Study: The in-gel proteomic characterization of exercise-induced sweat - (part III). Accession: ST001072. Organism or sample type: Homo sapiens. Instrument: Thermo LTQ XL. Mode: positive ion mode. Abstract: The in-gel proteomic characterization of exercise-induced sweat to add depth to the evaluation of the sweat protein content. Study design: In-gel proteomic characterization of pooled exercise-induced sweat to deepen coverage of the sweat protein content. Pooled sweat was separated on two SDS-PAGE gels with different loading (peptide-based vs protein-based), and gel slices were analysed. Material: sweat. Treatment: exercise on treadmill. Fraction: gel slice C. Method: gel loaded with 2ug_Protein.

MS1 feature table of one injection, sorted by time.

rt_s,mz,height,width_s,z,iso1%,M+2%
449,419.315,6.7e2,35,-,-,-
450,441.297,1.5e3,21,-,-,-
450,758.222,9.1e2,17,-,-,-
457,892.232,1.0e3,48,-,-,-
465,744.191,4.7e2,42,-,-,-
473,467.949,1.1e3,80,-,-,-
473,417.885,1.0e3,144,-,-,-
473,481.877,8.7e2,80,-,-,-
481,476.942,2.3e3,230,-,-,-
481,682.844,1.1e3,64,-,-,-
481,797.853,1.0e3,56,-,-,-
481,593.898,9.7e2,56,-,-,-
481,595.829,9.5e2,80,-,-,-
481,398.892,7.6e2,120,-,-,-
481,435.907,6.5e2,64,-,-,-
489,368.889,9.1e2,88,-,-,-
489,625.847,8.8e2,88,-,-,-
489,467.887,8.3e2,56,-,-,-
489,489.929,8.3e2,64,-,-,-
489,677.885,7.8e2,48,-,-,-
497,483.930,1.2e3,136,-,-,-
497,852.810,1.1e3,48,-,-,-
497,812.891,1.0e3,64,-,-,-
497,522.133,8.3e2,144,-,-,-
497,683.880,8.2e2,80,-,-,-
497,430.973,8.0e2,64,-,-,-
497,364.975,7.9e2,64,-,-,-
497,575.906,6.3e2,64,-,-,-
505,587.830,3.0e3,245,-,-,-
505,795.857,1.1e3,40,-,-,-
505,612.840,1.0e3,112,-,-,-
513,454.960,2.5e3,222,-,-,-
513,697.849,1.1e3,136,-,-,-
513,364.888,1.1e3,96,-,-,-
513,857.822,1.0e3,72,-,-,-
513,452.932,9.4e2,80,-,-,-
513,560.921,9.0e2,88,-,-,-
513,381.409,8.6e2,72,-,-,-
513,732.894,7.7e2,80,-,-,-
513,630.855,7.2e2,56,-,-,-
521,571.881,2.4e3,112,-,-,-
521,614.881,2.1e3,120,-,-,-
521,460.870,1.7e3,222,-,-,-
521,717.804,1.2e3,56,-,-,-
521,738.855,1.2e3,183,-,-,-
521,856.850,8.5e2,48,-,-,-
521,831.840,8.0e2,56,-,-,-
521,437.971,8.0e2,112,-,-,-
521,818.213,7.9e2,32,-,-,-
521,496.902,7.4e2,120,-,-,-
521,839.776,6.9e2,48,-,-,-
521,407.930,6.8e2,72,-,-,-
529,602.793,1.2e3,159,-,-,-
529,380.969,1.2e3,80,-,-,-
529,439.874,8.7e2,48,-,-,-
529,801.781,8.3e2,152,-,-,-
529,556.888,7.8e2,96,-,-,-
529,753.827,7.8e2,40,-,-,-
537,481.897,1.7e3,222,-,-,-
537,672.957,1.1e3,104,-,-,-
537,502.886,1.1e3,48,-,-,-
537,713.876,9.3e2,56,-,-,-
545,473.886,1.4e3,191,-,-,-
545,506.834,1.2e3,144,-,-,-
545,688.834,1.0e3,128,-,-,-
553,714.812,1.6e3,80,-,-,-
553,451.931,1.5e3,214,-,-,-
553,606.903,1.3e3,144,-,-,-
553,370.905,1.2e3,119,-,-,-
553,668.176,1.2e3,112,-,-,-
553,488.876,9.5e2,88,-,-,-
553,610.874,8.6e2,72,-,-,-
561,857.833,1.4e3,64,-,-,-
561,498.847,1.3e3,167,-,-,-
561,679.917,1.3e3,191,-,-,-
561,825.803,1.2e3,143,-,-,-
561,738.768,8.6e2,48,-,-,-
569,498.926,1.1e3,56,-,-,-
569,470.949,1.1e3,88,-,-,-
577,464.871,4.6e3,237,-,-,-
577,691.895,1.9e3,207,-,-,-
577,551.858,1.4e3,207,-,-,-
577,614.950,1.3e3,144,-,-,-
577,595.896,1.2e3,120,-,-,-
577,350.986,1.2e3,199,-,-,-
577,431.068,1.1e3,56,-,-,-
577,487.975,8.5e2,64,-,-,-
585,411.945,3.9e3,260,-,-,-
585,556.921,1.2e3,128,-,-,-
585,613.828,1.0e3,144,-,-,-
585,677.887,8.9e2,56,-,-,-
593,615.828,1.4e3,159,-,-,-
593,489.859,1.1e3,191,-,-,-
593,378.917,9.7e2,80,-,-,-
593,750.894,9.4e2,56,-,-,-
593,433.081,7.7e2,48,-,-,-
601,459.916,2.3e3,222,-,-,-
609,388.955,1.3e3,39,-,-,-
609,498.896,7.8e2,48,-,-,-
617,402.972,3.0e3,222,-,-,-
